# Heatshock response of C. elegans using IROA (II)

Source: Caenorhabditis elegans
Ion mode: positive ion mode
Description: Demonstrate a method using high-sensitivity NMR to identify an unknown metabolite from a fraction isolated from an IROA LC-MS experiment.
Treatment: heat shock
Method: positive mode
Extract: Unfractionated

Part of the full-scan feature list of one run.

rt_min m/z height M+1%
9.07 279.093 8.2e7 20
9.14 83.060 3.4e7 -
9.16 118.086 9.5e6 -
9.18 240.196 4.0e7 15
9.18 83.060 3.4e7 -
9.18 158.154 2.2e7 10
9.18 601.318 1.4e7 -
9.18 600.315 1.0e7 -
9.18 266.248 9.9e6 -
9.18 602.321 9.2e6 41
9.18 624.395 9.0e6 -
9.21 288.290 8.0e7 19
9.25 244.264 1.2e7 15
9.31 225.196 3.1e7 15
9.33 219.187 3.8e7 13
9.33 172.170 1.1e7 -
9.37 83.060 3.0e7 -
9.38 288.290 2.6e8 18
9.40 102.034 5.0e7 -
9.40 244.263 3.4e7 15
9.40 167.013 1.3e7 5
9.42 216.138 1.6e7 15
9.57 288.290 3.8e8 19
9.57 387.180 3.0e7 22
9.57 404.207 2.4e7 24
9.57 409.162 1.6e7 25
9.61 84.081 4.3e7 -
9.63 83.060 4.7e7 -
9.63 615.334 1.3e7 58
9.63 614.330 1.1e7 -
9.63 280.263 9.3e6 -
9.65 304.285 4.3e7 20
9.65 244.264 3.4e7 15
9.65 458.329 1.8e7 2
9.65 454.315 9.3e6 -
9.66 457.325 2.3e7 -
9.66 456.322 2.1e7 -
9.66 438.262 2.0e7 -
9.66 439.265 1.8e7 -
9.66 455.319 1.6e7 -
